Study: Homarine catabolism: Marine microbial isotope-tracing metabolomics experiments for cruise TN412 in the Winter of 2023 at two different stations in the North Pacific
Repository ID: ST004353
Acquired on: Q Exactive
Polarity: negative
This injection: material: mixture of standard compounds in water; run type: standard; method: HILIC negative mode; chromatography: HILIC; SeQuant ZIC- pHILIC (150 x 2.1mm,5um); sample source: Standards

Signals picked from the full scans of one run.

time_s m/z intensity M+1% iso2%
1341 61.006 4.6e4 - -
1341 105.045 4.0e4 - -
1341 352.896 3.2e4 - -
1342 157.012 4.5e4 - -
1342 90.009 4.3e4 - -
1344 214.080 2.0e5 - -
1344 178.975 3.2e4 - -
1348 222.915 3.4e4 - -
1349 93.008 4.2e4 - -
1349 328.925 3.4e4 - -
1352 61.005 6.1e4 - -
1352 87.019 3.2e4 - -
1353 61.027 9.7e4 - -
1353 66.009 7.7e4 - -
1353 159.067 6.4e4 - -
1354 122.967 4.5e4 - -
1354 95.979 3.6e4 - -
1355 214.081 2.1e5 - -
1355 288.908 3.6e4 - -
1355 124.051 6.7e4 - -
1355 124.022 2.8e4 - -
1356 132.056 1.8e5 - -
1356 136.051 1.7e5 - -
1356 145.051 1.5e5 - -
1356 82.029 1.4e5 - -
1356 120.056 1.3e5 - -
1356 107.024 1.2e5 - -
1356 81.045 1.2e5 - -
1356 82.040 1.0e5 - -
1356 65.997 8.9e4 - -
1356 110.035 7.9e4 - -
1356 149.046 7.2e4 - -
1356 97.040 5.8e4 - -
1356 111.055 5.3e4 - -
1356 116.024 5.1e4 - -
1356 111.019 5.0e4 - -
1356 147.067 4.6e4 - -
1357 169.098 5.4e4 - -
1357 177.936 4.6e4 - -
1358 212.017 5.9e4 - -
1358 146.024 5.0e4 - -
1359 283.629 4.8e4 - -
1359 294.937 3.9e4 - -
1360 199.170 4.7e4 - -
1360 212.963 4.7e4 - -
1360 227.921 4.4e4 - -
1360 200.911 3.5e4 - -
1363 84.008 5.7e4 - -
1363 194.924 5.5e4 - -
1364 226.935 4.0e4 - -
1364 87.019 3.7e4 - -
1366 148.025 6.0e4 - -
1366 103.039 3.5e4 - -
1367 99.019 7.2e4 - -
1367 65.997 6.7e4 - -
1367 157.051 6.3e4 - -
1367 96.008 6.1e4 - -
1367 124.051 5.8e4 - -
1367 133.051 4.2e4 - -
1368 61.027 8.6e4 - -
1368 189.078 3.2e4 - -
1368 61.017 1.8e5 - -
1368 220.944 5.2e4 - -
1368 71.013 4.8e4 - -
1368 147.067 3.8e4 - -
1369 160.909 5.6e4 - -
1370 156.908 1.4e5 - -
1370 175.950 6.9e4 - -
1370 121.040 6.1e4 - -
1370 61.004 5.9e4 - -
1370 158.908 5.1e4 - -
1370 157.909 3.7e4 - -
1371 122.035 1.1e5 - -
1371 95.024 7.6e4 - -
1371 125.035 5.8e4 - -
1371 131.035 5.5e4 - -
1371 114.019 4.7e4 - -
1371 175.062 4.1e4 - -
1371 93.008 3.8e4 - -
1371 94.029 3.3e4 - -
1373 61.028 5.6e4 - -
1374 111.019 5.1e4 - -
1374 111.936 4.6e4 - -
1375 165.040 2.7e4 - -
1376 61.002 1.9e5 - -
1376 314.911 7.1e4 - -
1377 314.923 4.1e4 - -
1378 207.925 8.7e4 - -
1378 226.924 7.3e4 - -
1378 246.914 5.7e4 - -
1379 216.924 7.2e4 - -
1379 217.925 3.6e4 - -
1379 284.268 3.3e4 - -
1380 166.951 8.1e4 - -
1381 74.993 1.1e5 - -
1381 166.944 9.0e4 - -
1381 136.948 4.8e4 - -
1382 237.915 3.7e4 - -
1382 143.070 4.9e4 - -
1382 107.043 3.4e4 - -
1384 274.931 4.2e4 - -
1385 165.040 3.9e4 - -
1385 194.929 3.9e4 - -
1386 122.035 1.2e5 - -
1387 175.956 6.2e4 - -
1388 61.017 1.9e5 - -
1388 199.170 5.1e4 - -
1389 61.027 7.5e4 - -
1389 214.951 6.9e4 - -
1389 194.923 5.8e4 - -
1389 178.975 3.2e4 - -
1390 196.940 1.2e5 - -
1390 173.945 8.4e4 - -
1390 226.918 6.5e4 - -
1390 237.124 5.2e4 - -
1390 207.931 4.9e4 - -
1390 117.928 3.0e4 - -
1392 288.907 5.5e4 - -
1392 211.278 5.3e4 - -
1392 137.035 5.2e4 - -
1392 134.972 3.9e4 - -
1393 212.962 9.0e4 - -
1395 152.983 1.2e5 - -
1395 212.975 9.1e4 - -
1395 260.937 6.0e4 - -
1396 274.919 1.3e5 - -
1396 196.928 9.1e4 - -
1396 61.027 8.0e4 - -
1396 135.067 4.0e4 - -
1396 124.025 2.8e4 - -
1397 61.036 7.1e4 - -
1397 156.948 4.8e4 - -
1397 185.083 3.8e4 - -
1397 122.966 3.6e4 - -
1398 74.993 1.7e5 - -
1398 268.933 8.2e4 - -
1398 190.942 7.9e4 - -
1398 246.914 5.8e4 - -
1398 252.955 5.3e4 - -
1398 157.945 3.1e4 - -
1400 214.081 1.9e5 - -
1400 136.961 1.6e5 - -
1400 122.987 5.5e4 - -
1400 283.630 4.6e4 - -
1402 196.934 1.3e5 - -
1402 272.942 6.3e4 - -
1402 184.062 5.6e4 - -
1402 191.093 5.3e4 - -
1402 189.041 4.7e4 - -
1402 171.102 4.4e4 - -
1402 226.935 4.0e4 - -
1403 104.024 8.7e4 - -
1403 94.040 6.8e4 - -
1403 218.068 6.5e4 - -
1403 190.062 6.1e4 - -
1403 228.089 5.9e4 - -
1403 314.923 5.2e4 - -
1403 158.046 4.0e4 - -
1403 99.055 3.4e4 - -
1403 168.077 3.3e4 - -
1404 160.062 6.9e4 - -
1404 115.029 5.4e4 - -
1404 288.907 4.3e4 - -
1404 162.078 4.0e4 - -
1405 153.066 3.9e4 - -
1406 228.940 1.4e5 - -
1407 139.061 4.5e4 - -
1407 174.965 4.1e4 - -
1408 216.924 7.1e4 - -
1408 274.931 4.6e4 - -
1408 203.093 4.4e4 - -
1408 212.876 4.9e4 - -
1408 119.060 4.3e4 - -
1408 185.046 3.5e4 - -
1409 175.956 5.9e4 - -
1409 237.915 4.1e4 - -
1410 76.981 7.7e4 - -
1410 143.070 5.9e4 - -
1410 112.051 5.8e4 - -
1410 154.025 3.9e4 - -
1411 141.001 1.4e5 - -
1411 117.928 4.4e4 - -
1412 217.073 5.7e4 - -
1415 96.969 1.2e5 - -
1415 96.996 7.8e4 - -
1415 173.945 5.3e4 - -
1416 186.933 3.9e4 - -
1418 61.004 6.9e4 - -
1419 149.035 1.4e5 - -
1419 174.078 6.3e4 - -
1419 156.056 5.5e4 - -
1419 119.035 5.0e4 - -
1419 226.924 4.8e4 - -
1419 140.034 4.1e4 - -
1420 78.958 5.9e4 - -
1421 108.027 5.0e4 - -
1421 103.039 4.6e4 - -
1421 95.060 4.3e4 - -
1422 148.112 5.9e4 - -
1422 151.039 5.0e4 - -
1422 256.236 4.3e4 - -
1423 177.942 6.9e4 - -
1423 227.922 4.6e4 - -
1425 171.102 4.9e4 - -
1425 113.023 4.9e4 - -
1425 122.987 3.6e4 - -
1427 212.017 5.8e4 - -
1427 214.951 5.3e4 - -
1427 148.025 5.3e4 - -
1427 212.963 4.1e4 - -
1428 164.057 5.2e4 - -
1428 126.066 4.9e4 - -
1429 61.017 1.6e5 - -
1429 128.045 5.0e4 - -
1431 143.035 9.0e4 - -
1431 165.049 6.5e4 - -
1431 185.083 5.9e4 - -
1431 176.065 5.8e4 - -
1431 144.019 5.5e4 - -
1431 138.038 5.5e4 - -
1431 87.027 5.3e4 - -
1432 146.071 1.3e5 - -
1432 228.089 1.0e5 - -
1432 61.027 9.5e4 - -
1432 256.236 8.6e4 - -
1432 158.046 6.2e4 - -
1432 124.071 5.1e4 - -
1433 61.002 1.1e5 - -
1433 117.045 6.8e4 - -
1433 96.044 6.6e4 - -
1433 176.082 7.3e4 - -
1433 198.052 5.9e4 - -
1433 262.095 5.4e4 - -
1433 119.043 4.6e4 - -
1434 234.957 9.0e4 - -
1434 80.013 7.3e4 - -
1434 140.034 6.5e4 - -
1435 212.017 6.2e4 - -
1436 198.078 7.7e4 - -
1436 77.013 6.5e4 - -
1436 167.065 4.2e4 - -
1436 80.000 4.2e4 - -
1437 101.034 1.6e5 - -
1437 93.045 8.6e4 - -
1437 137.071 5.4e4 - -
1437 169.098 5.3e4 - -
1438 143.045 1.5e5 - -
1438 108.039 8.8e4 - -
1438 61.988 5.9e4 - -
1438 229.084 5.1e4 - -
1438 82.016 4.0e4 - -
1439 97.003 1.9e5 - -
1439 147.019 6.3e4 - -
1439 84.021 6.2e4 - -
1439 215.057 5.8e4 - -
1439 103.039 5.3e4 - -
1439 300.905 4.5e4 - -
1440 294.937 7.8e4 - -
1440 97.011 4.2e4 - -
1441 66.017 7.1e4 - -
1442 102.019 1.8e5 - -
1442 61.027 8.3e4 - -
1443 260.937 8.0e4 - -
1443 176.082 6.7e4 - -
1443 139.062 6.0e4 - -
1443 124.003 5.4e4 - -
1444 300.929 7.1e4 - -
1445 344.919 5.7e4 - -
1446 61.002 1.3e5 - -
1446 169.051 5.3e4 - -
1446 98.043 5.0e4 - -
1447 186.078 1.1e5 - -
1447 212.132 7.0e4 - -
1447 114.038 6.8e4 - -
1447 234.945 6.3e4 - -
1447 125.054 6.2e4 - -
1447 174.078 5.4e4 - -
1448 188.057 1.6e5 - -
1448 216.089 1.3e5 - -
1448 306.922 1.2e5 - -
1448 99.008 8.8e4 - -
1448 100.998 7.9e4 - -
1448 160.964 7.6e4 - -
1448 114.030 7.0e4 - -
1448 234.099 6.5e4 - -
1448 93.019 6.4e4 - -
1448 199.170 4.9e4 - -
1448 155.035 4.6e4 - -
1449 119.060 1.1e5 - -
1449 219.088 1.1e5 - -
1449 164.082 1.0e5 - -
1449 230.068 9.2e4 - -
1449 174.041 7.3e4 - -
1449 151.070 7.0e4 - -
1449 326.909 7.0e4 - -
1449 120.027 6.7e4 - -
1449 141.049 5.1e4 - -
1449 192.052 4.8e4 - -
1449 132.019 1.9e5 - -
1449 181.072 1.5e5 - -
1449 223.083 1.2e5 - -
1449 200.057 1.1e5 - -
1449 246.100 1.0e5 - -
1449 188.046 9.7e4 - -
1449 191.093 9.3e4 - -
1449 117.030 8.2e4 - -
1449 80.000 6.1e4 - -
1449 126.066 6.1e4 - -
1449 262.908 5.4e4 - -
1449 227.057 4.7e4 - -
1450 127.014 2.0e5 - -
1450 126.019 1.8e5 - -
1450 184.072 9.5e4 - -
1450 61.036 8.9e4 - -
1450 165.066 8.8e4 - -
1450 203.093 8.7e4 - -
1450 75.019 8.0e4 - -
1450 82.016 7.9e4 - -
1450 147.019 7.7e4 - -
1450 226.073 6.4e4 - -
1450 175.026 6.1e4 - -
1450 76.981 5.9e4 - -
1450 178.025 5.5e4 - -
1450 240.950 4.6e4 - -
1451 151.014 9.4e4 - -
1451 80.024 8.4e4 - -
1451 64.018 8.3e4 - -
1451 210.052 6.9e4 - -
1451 148.014 5.9e4 - -
1452 117.020 1.4e5 - -
1452 153.066 1.1e5 - -
1452 199.062 1.0e5 - -
1452 204.089 9.1e4 - -
1452 80.011 8.2e4 - -
1452 328.880 7.1e4 - -
1452 211.062 6.3e4 - -
1452 225.063 6.1e4 - -
1452 194.068 5.5e4 - -
1453 123.038 1.7e5 - -
1453 207.088 1.2e5 - -
1453 99.055 1.2e5 - -
1453 164.065 8.6e4 - -
1453 174.030 7.7e4 - -
1453 179.046 7.3e4 - -
1453 132.029 7.0e4 - -
1453 84.021 6.5e4 - -
1453 148.112 6.3e4 - -
1453 183.067 5.9e4 - -
1453 258.100 5.8e4 - -
1453 76.969 5.2e4 - -
1454 115.039 1.8e5 - -
1454 244.084 8.9e4 - -
1454 103.029 7.5e4 - -
1454 406.868 5.1e4 - -
1455 372.894 1.7e5 - -
1455 184.062 8.6e4 - -
1455 260.079 6.7e4 - -
1455 104.034 5.7e4 - -
1456 136.014 1.4e5 - -
1456 173.083 1.0e5 - -
1456 109.014 9.0e4 - -
1456 215.057 8.6e4 - -
1456 144.019 8.5e4 - -
1456 229.073 7.8e4 - -
1456 343.892 6.5e4 - -
1456 125.054 4.3e4 - -
1457 172.062 1.4e5 - -
1457 366.901 6.3e4 - -
1457 176.065 6.1e4 - -
1458 160.062 1.1e5 - -
1458 332.901 1.1e5 - -
1458 206.057 8.8e4 - -
1458 163.025 7.0e4 - -
1458 231.089 4.8e4 - -
1458 126.055 4.7e4 - -
1459 218.068 1.2e5 - -
1459 222.915 8.2e4 - -
1459 344.878 5.0e4 - -
1460 117.018 1.8e5 - -
1460 141.001 1.5e5 - -
1460 194.952 5.1e4 - -
1461 334.897 1.7e5 - -
1461 139.062 7.2e4 - -
1461 112.027 6.9e4 - -
1461 186.067 5.5e4 - -
1462 268.925 7.7e4 - -
1462 241.084 6.1e4 - -
1462 80.916 5.6e4 - -
1462 181.061 5.2e4 - -
1462 399.871 4.9e4 - -
1462 144.056 1.6e5 - -
1462 139.014 1.6e5 - -
1462 156.942 1.2e5 - -
1463 134.985 1.8e5 - -
1463 394.851 8.9e4 - -
1463 186.052 8.0e4 - -
1463 96.996 6.1e4 - -
1463 84.990 5.9e4 - -
1463 506.833 5.6e4 - -
1463 154.959 5.4e4 - -
